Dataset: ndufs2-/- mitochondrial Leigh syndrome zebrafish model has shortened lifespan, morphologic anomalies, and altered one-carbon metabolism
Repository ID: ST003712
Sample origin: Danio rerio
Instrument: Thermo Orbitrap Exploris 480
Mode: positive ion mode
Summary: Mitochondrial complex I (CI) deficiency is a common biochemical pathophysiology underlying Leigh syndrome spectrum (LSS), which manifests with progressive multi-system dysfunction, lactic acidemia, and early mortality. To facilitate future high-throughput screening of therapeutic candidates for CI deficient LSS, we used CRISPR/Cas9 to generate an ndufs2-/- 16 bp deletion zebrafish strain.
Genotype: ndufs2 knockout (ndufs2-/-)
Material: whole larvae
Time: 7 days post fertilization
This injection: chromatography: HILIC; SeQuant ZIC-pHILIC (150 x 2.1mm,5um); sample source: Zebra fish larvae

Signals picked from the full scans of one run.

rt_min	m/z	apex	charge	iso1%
7.84	524.059	7.7e5	1	22
7.84	428.037	6.6e5	-	-
7.84	233.114	4.3e5	-	-
7.84	131.047	3.0e5	-	-
7.84	315.116	2.4e5	-	-
7.84	152.032	1.4e5	-	-
7.84	82.065	1.0e5	-	-
7.84	344.229	1.0e5	-	-
7.84	204.045	8.6e4	-	-
7.86	123.055	1.6e6	-	-
7.86	811.114	7.3e5	1	23
7.86	170.058	6.8e5	-	-
7.86	361.184	2.9e5	-	-
7.86	936.130	2.8e5	-	-
7.86	365.106	2.5e5	-	-
7.86	958.112	2.0e5	-	-
7.86	128.071	1.9e5	-	-
7.86	316.056	1.6e5	-	-
7.86	99.055	1.6e5	-	-
7.86	80.050	1.4e5	-	-
7.86	190.119	1.4e5	-	-
7.86	219.134	1.3e5	-	-
7.86	562.284	9.8e4	-	-
7.86	316.983	9.0e4	-	-
7.86	173.092	8.2e4	-	-
7.88	185.033	1.2e6	-	-
7.88	702.073	9.8e5	1	27
7.88	152.049	8.6e5	-	-
7.88	564.051	8.1e5	1	19
7.88	195.123	2.8e5	-	-
7.88	833.096	2.7e5	-	-
7.88	580.025	2.4e5	-	-
7.88	469.071	1.9e5	-	-
7.88	204.135	1.9e5	-	-
7.88	849.070	1.6e5	-	-
7.88	329.183	1.3e5	-	-
7.88	868.176	1.3e5	-	-
7.88	332.562	1.3e5	-	-
7.88	114.055	8.3e4	-	-
7.91	413.125	8.4e5	-	-
